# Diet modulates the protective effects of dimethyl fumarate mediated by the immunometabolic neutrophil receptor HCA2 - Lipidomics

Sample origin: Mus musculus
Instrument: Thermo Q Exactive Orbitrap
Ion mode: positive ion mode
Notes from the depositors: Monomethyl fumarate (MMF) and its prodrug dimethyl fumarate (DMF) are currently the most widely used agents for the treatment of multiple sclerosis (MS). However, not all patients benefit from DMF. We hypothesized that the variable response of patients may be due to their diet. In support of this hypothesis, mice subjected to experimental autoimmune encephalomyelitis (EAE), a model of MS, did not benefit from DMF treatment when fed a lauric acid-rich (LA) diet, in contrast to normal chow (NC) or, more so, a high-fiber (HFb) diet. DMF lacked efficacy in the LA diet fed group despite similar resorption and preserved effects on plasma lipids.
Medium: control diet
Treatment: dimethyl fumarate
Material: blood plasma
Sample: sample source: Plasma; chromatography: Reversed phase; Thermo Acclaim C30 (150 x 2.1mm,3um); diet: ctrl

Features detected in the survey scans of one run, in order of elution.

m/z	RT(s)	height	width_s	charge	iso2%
916.6757	1021	4.3e5	16	1	-
814.6907	1023	2.2e5	32	-	-
1000.7764	1025	8.1e5	11	1	28
646.6129	1029	1.1e6	9	1	10
624.6307	1029	6.1e5	11	1	9
684.6289	1031	6.2e5	10	1	12
1054.3012	1031	3.6e5	10	1	93
644.6362	1031	2.2e5	10	1	-
1013.8092	1031	2.1e5	12	1	24
915.7073	1034	8.6e5	15	1	-
769.6123	1036	1.7e6	9	1	15
747.6306	1036	1.6e6	9	1	16
910.7523	1036	4.7e5	13	1	-
785.5872	1036	4.6e5	11	-	-
485.3997	1036	2.7e5	9	1	-
731.5963	1036	2.3e5	11	1	-
729.5811	1036	2.0e5	11	1	-
870.6966	1038	3.7e6	16	1	16
477.3371	1038	3.2e5	11	1	-
819.7242	1038	1.9e5	15	-	-
690.6381	1039	1.7e6	11	1	11
668.6560	1039	1.4e6	9	1	10
986.7594	1039	5.7e5	11	1	-
892.6781	1039	4.1e5	16	1	-
733.6146	1039	3.7e5	9	1	-
1008.7410	1039	3.4e5	11	1	22
976.7754	1039	3.2e5	9	1	-
650.6457	1039	2.8e5	11	1	25
751.6247	1039	2.7e5	9	1	-
1030.7244	1039	2.5e5	11	1	-
773.6038	1039	2.4e5	11	1	-
866.7008	1039	2.2e5	19	1	-
836.6996	1039	2.0e5	9	-	-
618.6192	1041	5.1e6	10	1	10
636.6299	1041	2.5e6	10	1	11
1294.2347	1041	8.2e5	9	1	43
600.6084	1041	5.7e5	10	1	11
674.5855	1041	3.9e5	10	1	12
930.7208	1041	2.7e5	10	1	21
935.6738	1041	2.4e5	10	1	-
